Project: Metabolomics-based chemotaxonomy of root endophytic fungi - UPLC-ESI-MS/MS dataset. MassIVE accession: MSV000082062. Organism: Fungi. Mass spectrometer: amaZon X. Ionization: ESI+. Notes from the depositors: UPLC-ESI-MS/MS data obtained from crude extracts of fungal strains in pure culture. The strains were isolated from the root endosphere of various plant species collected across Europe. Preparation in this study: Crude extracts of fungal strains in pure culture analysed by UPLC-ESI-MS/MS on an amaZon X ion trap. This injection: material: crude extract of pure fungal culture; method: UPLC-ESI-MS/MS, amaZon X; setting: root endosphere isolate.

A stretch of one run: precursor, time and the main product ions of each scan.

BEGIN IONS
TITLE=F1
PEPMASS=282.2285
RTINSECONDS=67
100.049 75
111.045 66
114.123 38
121.097 110
122.994 35
133.022 72
134.084 29
135.149 200
139.084 37
149.143 185
151.183 115
153.084 34
161.116 39
163.083 147
164.056 35
165.004 97
170.163 66
170.979 36
177.166 159
179.205 54
184.173 50
185.080 78
191.121 34
205.231 47
212.089 60
221.153 30
238.022 27
239.171 34
245.145 32
247.184 999
248.037 139
253.928 34
263.210 242
265.196 790
266.145 59
266.315 32
END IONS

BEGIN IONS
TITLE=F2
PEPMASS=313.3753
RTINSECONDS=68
107.114 87
109.148 614
122.878 264
135.991 132
145.084 269
150.053 147
152.976 111
166.084 76
172.209 98
175.147 107
177.116 120
185.178 147
193.084 125
201.217 225
209.084 102
214.053 67
219.115 207
233.959 213
237.242 469
238.147 129
240.115 138
253.095 185
257.215 550
259.053 96
267.021 161
267.181 153
271.052 64
279.116 190
279.310 114
280.928 136
284.270 92
285.218 126
285.884 104
294.118 161
295.084 115
296.264 999
END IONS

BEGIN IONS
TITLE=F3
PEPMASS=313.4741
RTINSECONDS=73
103.084 106
109.123 352
110.099 42
117.116 105
123.105 198
129.019 36
137.182 116
163.084 100
172.200 100
187.145 30
191.177 25
196.990 63
198.991 99
200.929 30
209.147 41
216.053 56
221.147 97
225.959 75
238.115 29
239.146 54
243.084 39
253.178 38
254.022 35
257.078 233
267.178 96
267.958 24
271.928 63
277.084 130
283.022 87
285.983 86
294.957 101
295.276 86
296.336 999
297.118 153
305.994 97
311.178 67
END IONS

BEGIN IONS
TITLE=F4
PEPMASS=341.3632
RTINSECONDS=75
111.091 679
123.010 143
141.147 183
154.144 310
194.112 428
197.099 547
223.085 208
225.022 200
227.056 506
234.178 146
239.303 242
247.147 390
251.209 363
265.022 149
266.991 358
267.247 365
269.897 272
275.866 805
282.208 564
285.209 580
297.180 305
312.129 158
313.127 999
314.272 298
317.272 385
320.772 234
321.986 791
322.161 202
323.241 224
323.710 200
324.138 819
324.896 137
325.161 267
326.398 243
329.209 172
338.834 298
END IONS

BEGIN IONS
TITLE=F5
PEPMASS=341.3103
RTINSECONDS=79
106.992 225
109.115 111
111.147 189
121.051 88
123.104 148
135.084 117
151.075 303
156.111 122
171.022 352
182.008 196
183.042 211
197.022 126
199.083 338
201.053 154
214.212 128
214.928 93
227.022 111
237.153 150
258.084 147
266.256 222
267.260 267
282.282 999
283.085 119
296.991 155
297.246 378
298.928 92
303.870 281
304.336 137
310.053 210
312.191 199
322.041 225
322.903 250
323.287 536
323.897 194
324.963 283
326.678 143
END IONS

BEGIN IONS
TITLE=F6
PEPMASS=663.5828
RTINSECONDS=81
243.022 39
283.116 51
406.957 72
419.991 40
481.974 54
483.505 44
494.085 50
495.207 223
496.192 296
497.238 100
504.197 61
507.023 64
526.241 50
528.047 60
529.460 55
549.160 66
551.319 901
552.244 471
553.253 44
573.263 39
584.795 56
586.428 47
589.786 49
606.902 54
607.320 999
607.599 40
608.349 283
609.325 44
626.211 117
627.167 43
630.184 68
644.123 49
645.034 70
645.713 77
646.120 38
646.372 38
END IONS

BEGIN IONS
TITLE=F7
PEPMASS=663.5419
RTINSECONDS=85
212.982 37
213.990 41
297.897 33
333.999 37
338.165 65
425.912 72
495.184 340
496.213 109
505.176 76
549.117 58
549.353 38
549.554 38
549.872 30
551.256 750
552.059 50
552.297 127
552.407 41
552.703 54
564.023 34
566.990 45
585.584 42
587.866 30
588.275 115
603.638 50
607.279 999
607.590 40
608.381 213
614.261 36
626.992 41
628.230 44
640.115 30
643.689 35
645.880 33
651.553 46
654.303 46
655.210 53
END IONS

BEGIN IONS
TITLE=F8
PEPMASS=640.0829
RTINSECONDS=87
196.100 994
214.081 829
248.148 373
285.878 417
286.899 370
298.116 270
310.075 252
311.173 347
333.982 975
346.238 226
403.491 267
427.307 999
428.079 563
430.129 369
438.808 216
462.929 261
479.864 588
480.028 257
480.991 215
482.132 433
491.241 372
523.873 218
542.361 448
551.585 215
567.460 252
568.336 340
579.836 269
581.553 233
595.862 244
597.947 546
599.127 964
605.092 598
609.022 342
612.156 391
620.678 323
622.067 463
END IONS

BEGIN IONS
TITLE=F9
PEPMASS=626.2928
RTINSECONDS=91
214.084 434
214.928 515
283.929 572
287.022 739
296.948 590
309.784 590
354.047 999
370.038 627
371.002 403
416.803 699
442.084 365
456.991 446
466.178 365
466.959 431
469.335 386
477.132 426
500.053 556
528.397 384
529.051 693
537.434 750
540.272 384
555.209 426
556.897 666
564.873 420
569.272 400
579.977 434
587.084 351
589.064 822
590.671 735
591.071 996
594.054 344
597.744 401
602.899 460
607.819 728
614.459 363
618.116 368
END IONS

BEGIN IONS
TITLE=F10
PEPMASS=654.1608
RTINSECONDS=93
210.095 865
226.023 543
307.022 624
337.147 340
370.108 429
371.053 481
372.133 605
374.047 600
386.366 903
398.147 322
443.303 585
453.272 546
492.866 356
494.126 387
508.241 635
509.147 378
525.053 335
527.137 694
531.272 758
532.985 323
541.495 517
555.196 369
560.678 529
563.708 710
573.647 503
585.305 352
594.772 370
595.225 578
609.428 330
616.993 458
618.737 355
626.433 429
634.979 486
635.465 401
636.566 763
637.022 999
END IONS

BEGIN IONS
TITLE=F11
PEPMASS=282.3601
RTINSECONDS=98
107.045 70
109.082 111
111.089 105
121.113 104
125.072 54
126.022 29
128.138 32
135.155 167
136.059 47
139.087 31
146.014 40
149.070 267
151.061 52
153.156 51
163.135 120
165.116 82
167.095 89
177.123 135
178.992 40
179.215 41
181.067 47
184.071 28
191.117 89
195.079 57
198.238 33
205.132 65
209.195 38
219.241 52
227.272 36
245.207 195
247.152 989
248.207 124
263.142 167
264.029 59
265.199 999
266.203 102
END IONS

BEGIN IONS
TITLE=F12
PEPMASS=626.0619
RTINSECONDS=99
181.991 377
196.022 433
280.272 450
332.147 357
343.897 364
350.897 321
351.183 338
370.323 314
374.930 516
416.116 310
450.150 400
451.240 416
466.993 429
476.241 479
487.366 372
495.084 320
514.303 405
519.929 458
536.921 652
553.983 580
560.204 465
563.054 791
567.156 428
576.742 410
579.305 383
580.153 365
580.876 827
581.367 750
581.866 336
589.081 999
591.107 420
595.591 642
605.180 315
605.370 405
607.697 336
608.618 423
END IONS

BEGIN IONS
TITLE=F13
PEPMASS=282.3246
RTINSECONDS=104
109.080 57
111.011 89
121.121 81
123.118 60
125.097 59
128.096 85
135.085 143
139.163 65
141.178 36
149.098 155
151.006 36
153.068 36
156.032 49
163.072 123
165.046 62
167.109 47
170.097 53
171.211 39
177.169 148
182.085 42
191.120 37
194.147 35
198.170 54
207.251 33
209.119 54
226.136 32
227.080 31
245.145 166
246.201 54
247.159 999
247.866 38
248.173 123
263.184 146
265.168 522
265.803 54
266.231 57
END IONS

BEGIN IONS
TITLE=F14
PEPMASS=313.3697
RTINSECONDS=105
104.988 57
109.115 171
114.116 94
123.109 431
139.022 59
159.147 94
163.093 229
172.116 56
185.085 68
188.928 42
198.115 55
199.900 105
214.096 222
219.053 171
221.084 108
226.210 89
227.991 197
228.990 45
237.162 129
239.079 255
240.132 150
254.084 102
257.105 578
263.085 100
268.994 85
269.179 147
279.272 107
283.334 71
291.824 107
293.960 85
294.336 74
295.186 702
296.022 200
296.320 999
296.955 239
308.303 117
END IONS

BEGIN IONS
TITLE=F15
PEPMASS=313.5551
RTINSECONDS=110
109.011 415
113.022 66
122.921 77
123.151 81
124.042 54
125.083 258
131.100 138
135.175 40
139.121 130
151.142 128
158.958 40
165.084 66
181.083 86
187.084 55
211.022 96
213.084 46
231.835 92
239.243 194
253.028 124
253.176 43
255.895 123
257.221 267
258.147 198
267.209 107
268.032 100
269.261 148
277.070 171
278.022 202
281.020 39
289.147 165
294.209 52
294.979 232
295.221 136
296.292 999
296.898 243
297.215 175
END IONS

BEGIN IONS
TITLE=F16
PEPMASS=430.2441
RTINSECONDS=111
196.022 270
212.005 202
269.085 356
285.948 585
288.023 221
296.960 328
310.132 999
311.084 238
315.897 299
326.010 248
333.974 350
351.085 245
352.075 219
365.992 204
369.162 557
370.015 268
371.073 284
378.152 204
385.089 414
385.277 298
388.684 399
389.183 667
389.693 539
390.256 597
390.712 380
393.407 487
395.167 522
399.272 280
402.088 497
403.743 286
404.058 205
404.800 217
409.462 252
412.143 936
413.958 387
423.982 446
END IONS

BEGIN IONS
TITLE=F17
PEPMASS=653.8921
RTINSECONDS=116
285.914 163
286.152 97
297.864 88
298.071 193
324.229 122
336.139 219
338.123 421
339.093 112
383.086 100
384.022 121
389.056 137
421.223 142
478.804 116
493.315 149
494.190 999
494.823 89
495.210 288
496.101 94
515.676 141
553.491 77
562.025 155
569.085 98
604.210 107
607.066 304
607.871 106
609.772 117
617.235 133
617.760 78
618.974 172
624.166 77
631.209 96
634.330 185
634.937 164
635.685 86
643.808 92
644.246 92
END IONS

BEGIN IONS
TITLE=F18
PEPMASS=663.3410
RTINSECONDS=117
329.022 38
333.983 91
336.112 92
338.115 54
378.811 55
378.964 39
406.127 67
407.976 37
427.213 42
439.254 43
493.147 49
495.172 310
496.157 238
503.022 35
514.772 53
534.086 41
551.218 757
551.483 76
552.265 398
552.752 52
562.717 69
582.089 36
597.657 70
600.073 45
607.348 999
608.330 235
608.755 86
616.941 45
627.362 53
627.745 61
634.017 44
640.366 43
640.961 52
643.940 121
644.249 52
645.117 52
END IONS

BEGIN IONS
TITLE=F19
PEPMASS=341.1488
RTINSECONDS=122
110.960 371
112.115 138
123.111 146
124.927 196
137.038 788
165.175 142
172.178 162
177.037 315
181.835 571
204.021 205
205.084 251
208.178 164
209.178 276
226.780 144
236.959 136
239.084 167
247.233 436
248.116 419
265.227 999
282.209 438
283.210 475
290.334 278
291.115 330
295.163 199
296.273 372
297.116 277
298.244 158
304.188 465
305.273 480
308.272 173
310.147 324
312.141 737
322.284 684
323.866 238
324.338 212
325.240 236
END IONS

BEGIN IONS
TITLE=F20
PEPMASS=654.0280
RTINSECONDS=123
210.133 723
213.993 476
286.026 860
336.031 953
337.095 366
338.128 545
359.053 605
394.993 394
410.178 434
420.960 751
421.188 452
427.866 394
430.090 876
434.772 349
439.241 635
480.147 360
494.134 568
494.850 358
495.067 477
524.388 333
533.557 504
541.367 570
550.960 515
584.782 636
594.491 368
594.991 369
606.911 777
608.116 399
616.241 398
631.492 413
634.361 630
634.943 377
635.756 388
636.149 999
637.112 867
649.741 342
END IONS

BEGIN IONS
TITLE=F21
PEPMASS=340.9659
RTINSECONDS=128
103.022 225
115.035 317
145.116 195
151.075 299
154.986 269
156.842 268
165.093 283
181.004 714
182.019 428
184.928 349
187.022 287
187.933 307
197.022 275
210.897 297
229.147 326
237.179 305
249.305 190
253.991 353
255.114 212
265.122 323
266.209 423
281.054 203
282.352 466
295.972 292
297.084 270
298.897 199
304.236 541
304.932 371
310.934 458
312.184 481
317.959 247
321.080 461
321.899 999
322.208 400
323.804 343
338.678 324
END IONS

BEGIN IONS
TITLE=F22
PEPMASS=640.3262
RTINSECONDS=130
186.116 272
196.205 999
213.985 268
250.928 247
253.928 293
284.085 403
324.929 314
333.982 364
338.209 317
369.991 283
381.977 333
410.260 261
482.119 464
496.991 615
513.967 266
523.209 323
527.098 240
543.490 516
564.060 496
582.366 333
592.867 265
597.745 288
598.210 267
599.741 360
601.178 374
603.773 241
606.304 265
610.043 242
611.829 236
612.253 456
620.742 294
621.164 579
621.443 328
623.839 304
626.116 260
630.554 287
END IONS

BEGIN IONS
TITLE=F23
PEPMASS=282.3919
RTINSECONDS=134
107.098 58
109.058 39
114.057 40
121.124 48
123.065 86
125.105 34
135.081 136
137.169 40
149.191 145
151.049 71
156.091 45
163.184 117
164.209 36
167.025 53
169.995 32
171.084 29
177.145 114
177.959 37
181.143 94
184.238 50
191.132 69
198.036 56
204.974 46
206.147 31
209.255 56
210.209 56
212.060 49
221.102 29
245.105 63
247.222 999
248.162 362
263.049 106
263.284 108
264.163 75
265.233 595
266.161 74
END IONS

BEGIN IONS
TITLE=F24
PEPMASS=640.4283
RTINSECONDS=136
195.979 710
196.155 261
213.990 236
215.209 303
296.055 297
298.960 246
309.991 350
310.168 375
314.026 373
335.126 219
427.248 305
436.084 237
439.121 250
445.210 478
481.534 242
486.400 326
527.268 999
541.022 211
544.210 376
567.240 232
576.429 265
579.742 229
580.079 373
581.774 405
587.428 210
594.621 326
595.116 314
595.968 420
606.147 448
618.798 294
620.832 269
622.058 370
622.988 675
629.336 452
631.022 213
638.080 356
END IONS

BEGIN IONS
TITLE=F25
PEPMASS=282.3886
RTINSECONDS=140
107.122 44
109.141 229
110.985 79
121.075 70
123.105 75
127.001 79
128.074 66
129.116 35
132.991 76
135.118 226
136.037 45
137.118 58
142.044 52
143.022 63
146.990 78
149.094 180
151.085 66
163.126 88
165.131 66
170.130 33
177.174 92
181.136 36
191.238 43
199.202 42
212.227 56
222.744 35
223.242 66
227.029 37
246.922 68
247.197 916
248.048 71
258.959 33
263.158 58
264.202 107
264.872 69
265.263 999
END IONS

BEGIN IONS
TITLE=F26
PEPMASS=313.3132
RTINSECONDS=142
108.147 450
111.145 999
124.085 200
133.053 461
141.053 325
151.000 377
155.959 519
165.080 196
172.959 443
174.063 478
189.084 263
213.099 799
213.928 268
220.954 677
227.000 171
228.079 745
230.022 189
239.105 229
240.240 405
242.991 231
252.989 340
255.806 278
257.259 579
258.271 344
267.201 189
270.991 425
279.928 273
280.929 484
285.771 195
289.810 816
290.866 442
291.803 184
294.108 764
295.334 189
299.147 312
299.803 279
END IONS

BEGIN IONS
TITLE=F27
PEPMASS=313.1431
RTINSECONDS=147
101.084 264
109.102 999
111.052 260
117.116 522
123.140 195
125.115 341
137.073 679
139.085 333
141.147 421
150.992 213
159.053 225
173.186 619
176.972 243
184.147 210
187.053 323
194.801 527
195.181 489
206.147 314
206.928 231
214.039 970
219.170 508
220.990 270
221.277 252
242.928 325
243.165 189
255.045 719
257.109 879
257.307 425
261.865 321
267.022 246
276.178 454
282.959 409
284.178 269
292.873 246
294.209 776
296.076 551
END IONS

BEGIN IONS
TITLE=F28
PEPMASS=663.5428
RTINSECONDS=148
315.991 53
333.185 89
335.129 53
336.041 57
366.054 37
382.110 44
409.022 54
459.147 54
495.302 325
495.483 53
496.206 334
497.179 57
539.959 60
548.459 57
551.233 940
552.376 197
553.138 62
565.147 47
572.491 84
582.054 38
597.804 67
607.285 999
608.259 291
616.866 57
625.983 77
627.153 59
628.157 83
631.053 53
644.081 108
644.444 38
645.028 112
645.477 68
646.157 40
646.432 37
647.062 44
654.741 49
END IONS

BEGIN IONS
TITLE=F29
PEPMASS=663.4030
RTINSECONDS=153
310.029 54
318.990 55
334.151 78
337.053 33
369.084 49
389.011 53
406.866 43
439.258 33
440.022 42
495.158 280
496.130 116
517.152 46
546.244 31
549.366 37
550.457 46
551.320 402
552.221 147
555.772 40
574.258 53
582.024 34
582.405 40
584.433 47
591.085 37
607.316 999
608.265 343
608.519 32
615.836 54
621.242 41
626.118 63
627.084 29
634.897 45
637.001 42
637.553 90
641.178 42
644.126 61
644.974 30
END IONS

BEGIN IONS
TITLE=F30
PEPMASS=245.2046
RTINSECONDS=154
120.038 828
120.161 234
131.018 31
154.959 544
160.928 295
187.156 612
196.989 80
198.115 143
199.146 89
200.240 166
201.147 196
215.187 327
217.075 999
225.020 143
226.835 219
227.058 101
END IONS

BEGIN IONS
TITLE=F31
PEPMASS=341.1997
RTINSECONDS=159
103.022 836
114.142 272
123.115 242
135.053 546
144.866 214
161.052 381
163.098 588
165.022 230
177.062 619
207.928 431
219.178 269
226.928 254
229.121 670
230.147 263
247.115 326
253.959 562
261.960 721
265.335 270
267.271 364
282.268 874
283.090 767
283.282 482
295.158 519
295.835 480
299.052 214
306.083 685
310.366 304
311.085 330
312.052 229
319.303 647
321.867 506
322.069 999
322.297 763
322.896 222
323.272 347
326.021 294
END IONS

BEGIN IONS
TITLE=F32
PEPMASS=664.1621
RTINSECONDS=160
233.965 52
240.052 36
289.147 42
396.053 33
419.084 45
451.334 32
462.959 47
483.178 35
495.291 329
496.128 36
496.362 49
497.165 31
505.866 51
514.441 61
549.211 77
551.230 469
551.424 94
552.236 313
553.304 86
564.086 33
564.992 44
566.178 51
598.555 46
606.899 32
607.313 999
608.053 57
608.343 313
609.228 34
609.532 57
617.068 34
618.589 53
621.648 41
624.840 50
641.619 31
645.297 70
646.108 45
END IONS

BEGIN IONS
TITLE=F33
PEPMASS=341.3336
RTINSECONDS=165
123.003 418
133.084 192
135.060 338
149.959 207
151.098 790
165.143 306
175.928 244
179.135 266
204.022 275
209.178 209
234.147 244
247.237 617
281.209 360
282.209 933
287.053 141
294.928 435
297.303 317
300.053 140
304.928 224
306.871 767
311.022 336
313.209 230
314.091 600
314.250 219
318.991 773
322.174 867
322.330 999
323.339 171
324.129 342
325.129 576
336.960 292
339.365 386
END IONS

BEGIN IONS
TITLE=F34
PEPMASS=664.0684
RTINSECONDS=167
316.897 67
332.116 126
335.181 82
338.178 40
377.241 101
418.434 45
435.148 49
494.894 56
495.195 169
496.277 166
497.116 53
534.366 49
551.296 625
551.651 50
552.202 345
553.281 55
564.720 59
589.741 48
592.837 40
594.645 61
603.295 51
604.179 39
606.809 118
607.291 999
608.213 242
608.421 134
609.407 93
617.436 47
622.842 62
627.099 48
627.835 146
628.954 65
629.320 81
644.780 71
645.176 48
662.396 65
END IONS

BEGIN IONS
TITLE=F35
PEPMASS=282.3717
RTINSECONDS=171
109.088 146
111.053 33
113.137 60
121.095 146
123.098 45
125.046 46
128.119 35
135.088 350
138.053 37
142.091 61
149.082 206
151.174 103
153.090 187
154.178 35
163.101 160
165.184 122
170.209 47
177.134 102
181.060 50
184.115 31
191.095 94
199.147 45
206.199 30
222.991 28
226.153 95
227.147 30
237.992 29
239.119 59
245.183 185
246.188 29
247.209 999
248.197 149
263.080 138
263.220 87
264.190 156
265.198 982
END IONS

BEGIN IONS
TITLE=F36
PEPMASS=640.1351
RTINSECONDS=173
185.928 343
196.003 999
214.991 287
219.834 280
308.057 307
310.050 631
326.366 358
337.084 281
338.169 383
355.178 344
375.743 327
384.997 710
462.804 457
463.154 346
487.465 302
493.085 317
513.117 599
525.005 719
526.054 263
528.544 493
535.709 353
541.835 548
551.062 275
568.193 372
576.054 287
580.116 325
581.907 407
582.803 512
594.106 445
594.867 572
601.303 421
605.319 415
621.283 528
623.586 578
629.335 415
630.928 450
END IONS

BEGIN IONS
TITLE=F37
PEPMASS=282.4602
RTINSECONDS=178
100.050 45
108.870 51
114.960 39
121.069 61
125.033 38
128.097 66
135.179 127
138.974 49
149.103 130
151.076 57
153.079 110
157.146 75
163.205 140
164.115 46
164.986 45
167.053 45
169.042 76
177.123 99
183.991 47
184.206 51
191.199 117
197.053 39
199.155 44
205.175 55
206.084 38
208.222 58
219.213 41
225.116 66
226.152 87
239.198 50
247.232 999
248.117 156
253.140 70
263.176 196
265.202 910
266.237 274
END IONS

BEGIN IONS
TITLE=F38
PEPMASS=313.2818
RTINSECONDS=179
111.115 57
122.865 460
123.146 222
128.022 230
135.022 113
137.147 129
146.932 142
147.091 40
152.990 184
159.022 105
172.057 227
172.217 70
201.022 280
211.959 135
213.084 91
214.108 394
231.209 105
237.959 70
243.239 46
253.022 65
257.178 199
258.227 271
268.240 230
270.115 82
276.992 68
279.211 49
284.023 158
284.928 208
286.240 167
290.359 255
293.178 108
294.365 56
295.142 189
295.877 181
296.315 999
311.740 39
END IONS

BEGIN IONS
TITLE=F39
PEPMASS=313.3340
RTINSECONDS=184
108.959 395
111.115 227
121.106 261
136.991 440
162.022 161
169.007 134
170.080 203
181.178 299
192.990 201
213.147 352
214.084 207
223.241 468
225.147 246
233.990 751
235.022 654
239.253 999
242.115 201
245.178 204
253.094 631
257.116 448
269.272 543
271.208 132
276.084 140
276.929 435
278.147 452
281.209 566
283.241 158
288.272 160
291.709 273
293.929 314
295.211 444
296.021 239
296.235 923
299.070 245
303.052 130
308.179 598
END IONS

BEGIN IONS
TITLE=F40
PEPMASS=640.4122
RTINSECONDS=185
196.130 999
214.060 379
237.959 286
283.022 257
310.064 587
311.168 391
329.991 260
335.133 436
402.179 343
414.930 524
430.522 480
441.452 487
452.803 311
488.746 342
499.885 300
513.491 383
525.022 361
525.522 270
527.023 662
538.897 460
564.990 254
567.404 544
571.022 482
580.458 445
581.835 583
582.273 339
590.742 235
591.149 254
603.099 449
604.274 234
608.636 330
612.242 449
621.263 667
622.073 311
623.803 237
633.991 295
END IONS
